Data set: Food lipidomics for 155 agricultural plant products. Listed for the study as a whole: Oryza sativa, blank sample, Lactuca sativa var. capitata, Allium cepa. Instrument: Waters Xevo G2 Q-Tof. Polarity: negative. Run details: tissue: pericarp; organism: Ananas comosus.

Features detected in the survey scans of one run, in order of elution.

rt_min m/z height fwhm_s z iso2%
1.01 122.039 2.9e2 2 - -
1.01 179.904 2.6e2 1 - -
1.02 219.846 7.9e2 2 - -
1.02 225.956 4.8e2 1 - -
1.02 195.809 3.4e2 2 - -
1.02 332.956 3.4e2 2 - -
1.02 257.875 3.2e2 2 - -
1.02 324.710 2.9e2 2 - -
1.02 227.936 2.2e2 2 - -
1.03 191.021 5.8e2 3 - -
1.03 111.011 5.2e2 2 - -
1.03 338.059 2.6e2 3 - -
1.03 181.967 2.1e2 2 - -
1.03 136.052 2.9e2 6 - -
1.03 921.472 2.5e2 3 - -
1.03 144.883 3.5e2 6 - -
1.04 111.007 5.5e2 4 - -
1.04 134.035 2.8e2 3 - -
1.04 215.934 2.4e2 3 - -
1.04 177.909 5.5e2 3 - -
1.04 181.971 3.4e2 3 - -
1.04 231.932 2.0e2 3 - -
1.05 199.804 2.6e2 2 - -
1.05 160.844 2.2e2 3 - -
1.06 109.038 7.0e2 2 - -
1.06 289.016 2.1e2 2 - -
1.06 222.913 2.0e2 3 - -
1.07 225.958 2.7e2 2 - -
1.07 299.200 2.2e2 2 - -
1.07 187.942 3.7e2 2 - -
1.07 342.939 2.4e2 1 - -
1.08 259.873 3.0e2 3 - -
1.08 199.805 3.3e2 2 - -
1.08 324.709 5.9e2 4 - -
1.08 222.905 3.8e2 2 - -
1.09 111.010 5.0e2 3 - -
1.09 331.949 6.6e2 9 - -
1.09 144.885 4.1e2 2 - -
1.10 109.042 6.3e2 3 - -
1.10 780.454 4.0e2 3 - -
